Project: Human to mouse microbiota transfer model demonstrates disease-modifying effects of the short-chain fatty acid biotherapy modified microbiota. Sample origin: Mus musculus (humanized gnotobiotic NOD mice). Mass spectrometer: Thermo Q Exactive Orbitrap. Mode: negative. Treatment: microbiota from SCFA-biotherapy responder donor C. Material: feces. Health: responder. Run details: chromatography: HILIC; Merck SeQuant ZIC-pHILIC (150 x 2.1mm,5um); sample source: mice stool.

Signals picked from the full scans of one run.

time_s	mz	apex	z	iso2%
268	242.0901	1.9e6	-	-
269	570.3118	2.3e6	-	-
269	521.3342	1.9e6	-	-
270	294.6489	2.3e6	-	-
270	942.5103	2.1e6	-	-
270	442.2803	1.9e6	-	-
270	234.6115	1.6e6	-	-
271	425.2502	2.5e6	-	-
271	389.2495	2.1e6	-	-
271	197.1183	1.1e6	-	-
272	517.3524	1.6e6	-	-
272	305.1755	1.6e6	-	-
272	188.0960	1.5e6	-	-
272	359.2792	1.3e6	-	-
273	143.1076	2.2e6	-	-
273	282.1227	1.7e6	-	-
273	256.6388	1.6e6	-	-
273	406.2676	2.2e6	-	-
273	510.2518	1.8e6	-	-
274	911.4991	1.9e6	-	-
274	457.3352	1.7e6	-	-
274	349.0020	1.4e6	-	-
275	460.7854	2.0e6	-	-
275	305.1072	1.5e6	-	-
276	378.2014	2.0e6	-	-
276	450.2614	1.7e6	-	-
277	301.1442	2.4e6	-	-
277	313.1082	2.3e6	-	-
277	229.1554	1.6e6	-	-
277	303.2167	1.3e6	-	-
277	500.3088	1.3e6	-	-
277	330.2357	1.3e6	-	-
278	115.0762	1.7e6	-	-
278	377.1731	1.6e6	-	-
278	519.3258	1.5e6	-	-
279	375.2743	1.7e6	-	-
280	450.2964	2.5e6	-	-
280	267.1600	2.2e6	-	-
280	317.6396	2.2e6	-	-
280	283.1039	2.0e6	-	-
280	255.1603	2.0e6	-	-
280	369.2275	2.0e6	-	-
280	225.1609	1.8e6	-	-
280	339.1781	1.6e6	-	-
280	257.1654	1.4e6	-	-
280	157.0868	1.3e6	-	-
280	253.1199	1.2e6	-	-
280	169.0869	1.2e6	-	-
280	187.0967	1.0e6	-	-
281	485.2202	2.4e6	-	-
281	233.1170	2.3e6	-	-
281	389.2528	2.2e6	-	-
281	425.2186	2.1e6	-	-
281	214.1084	2.1e6	-	-
281	357.1911	2.1e6	-	-
281	401.2169	2.1e6	-	-
281	271.1552	1.9e6	-	-
281	552.2656	1.7e6	2	-
281	131.0712	1.7e6	-	-
281	315.1813	1.7e6	-	-
281	546.2740	1.6e6	-	-
281	391.2096	1.6e6	-	-
281	261.1344	1.6e6	-	-
281	362.2263	1.5e6	-	-
281	417.2479	1.4e6	-	-
281	202.0758	1.4e6	-	-
281	353.1963	1.4e6	-	-
281	544.2606	1.3e6	-	-
281	202.1287	1.1e6	-	-
282	203.0835	2.5e6	-	-
282	601.2866	2.5e6	-	-
282	349.1406	2.4e6	-	-
282	405.2239	2.3e6	-	-
282	241.1463	2.3e6	-	-
282	128.0351	2.3e6	-	-
282	266.1268	2.2e6	-	-
282	245.5646	2.1e6	-	-
282	204.1079	2.1e6	-	-
282	194.5799	2.0e6	-	-
282	423.1766	2.0e6	-	-
282	442.1936	2.0e6	-	-
282	304.1173	2.0e6	-	-
282	163.1051	1.9e6	-	-
282	219.6017	1.8e6	-	-
282	327.1815	1.6e6	-	-
282	365.2328	1.6e6	-	-
282	264.1389	1.4e6	-	-
282	185.1183	1.3e6	-	-
282	192.1079	1.2e6	-	-
283	654.2988	2.0e6	-	-
283	392.1831	1.8e6	-	-
283	237.1133	1.7e6	-	-
283	299.1862	1.6e6	-	-
283	197.1181	1.5e6	-	-
283	471.2406	1.5e6	-	-
283	95.9520	1.2e6	-	-
283	267.1345	1.1e6	-	-
283	487.2369	2.3e6	-	-
283	407.1756	2.0e6	-	-
283	224.6086	1.8e6	-	-
283	306.1232	1.6e6	-	-
283	193.0703	1.6e6	-	-
283	271.1306	1.4e6	-	-
285	279.2837	1.0e6	-	-
287	476.2774	1.4e6	-	-
287	532.3016	1.1e6	-	-
287	305.1070	9.7e5	-	-
287	112.9854	9.1e5	-	-
287	449.3270	8.5e5	-	-
288	459.3752	1.4e6	-	-
288	450.2621	9.4e5	-	-
288	463.3044	8.7e5	-	-
288	654.8005	7.7e5	-	-
289	619.4211	1.6e6	-	-
289	219.1752	1.1e6	-	-
289	464.3118	1.1e6	-	-
289	166.0541	8.7e5	-	-
290	313.1084	1.5e6	-	-
290	584.3548	1.5e6	-	-
290	433.3318	8.5e5	-	-
290	367.1761	6.7e5	-	-
290	539.2512	6.6e5	-	-
291	355.2851	9.5e5	-	-
292	455.3523	9.8e5	-	-
292	335.0773	6.0e5	-	-
293	329.0665	1.0e6	-	-
293	227.0925	9.3e5	-	-
293	423.2018	7.9e5	-	-
293	272.1362	6.8e5	-	-
293	123.9017	5.6e5	-	-
293	93.3096	3.6e5	-	-
293	235.0433	1.1e6	-	-
293	472.3509	9.9e5	-	-
293	475.3704	9.8e5	-	-
293	264.6367	9.4e5	-	-
293	241.1141	7.3e5	-	-
293	347.0770	7.0e5	-	-
294	243.1708	2.4e6	-	-
294	195.0859	2.4e6	-	-
294	272.0930	1.8e6	-	-
294	293.1328	1.7e6	-	-
294	328.2203	1.3e6	-	-
294	306.1243	1.2e6	-	-
294	309.1462	1.1e6	-	-
294	446.1561	9.8e5	-	-
294	605.4045	9.6e5	-	-
294	303.2177	8.7e5	-	-
294	319.1315	8.5e5	-	-
294	375.2745	8.3e5	-	-
294	263.1407	7.9e5	-	-
294	410.2888	5.8e5	-	-
295	263.6282	2.4e6	-	-
295	357.1914	2.0e6	-	-
295	271.1547	2.0e6	-	-
295	255.1600	1.9e6	-	-
295	244.6058	1.8e6	-	-
295	317.1967	1.7e6	-	-
295	281.1395	1.7e6	-	-
295	330.2031	1.6e6	-	-
295	319.0738	1.6e6	2	-
295	522.2442	1.4e6	-	-
295	207.0859	1.4e6	-	-
295	275.1867	1.4e6	-	-
295	403.2327	1.4e6	-	-
295	127.0763	1.3e6	-	-
295	129.0919	1.3e6	-	-
295	300.1924	1.3e6	-	-
295	317.1151	1.2e6	-	-
295	211.0976	1.1e6	-	-
295	366.1191	1.1e6	-	-
295	245.1392	9.8e5	-	-
295	277.1559	9.5e5	-	-
295	369.1912	9.4e5	-	-
295	269.1274	9.1e5	-	-
295	313.1651	9.0e5	-	-
295	227.1036	8.4e5	-	-
295	417.2488	8.2e5	-	-
295	185.1182	7.9e5	-	-
295	384.2102	7.1e5	-	-
295	187.0974	6.8e5	-	-
295	335.2234	6.0e5	-	-
295	210.1140	5.3e5	-	-
295	154.0621	4.9e5	-	-
296	224.6087	2.3e6	-	-
296	425.2182	2.1e6	-	-
296	235.1520	2.0e6	-	-
296	202.0755	1.7e6	-	-
296	339.1804	1.6e6	-	-
296	261.1344	1.5e6	-	-
296	391.2080	1.5e6	-	-
296	157.0869	1.4e6	-	-
296	333.6401	1.4e6	-	-
296	592.2249	1.3e6	-	-
296	269.1146	1.3e6	-	-
296	232.1140	1.2e6	-	-
296	539.2508	1.1e6	-	-
296	329.1968	1.1e6	-	-
296	332.1162	1.1e6	-	-
296	355.1758	1.0e6	-	-
296	319.2126	1.0e6	-	-
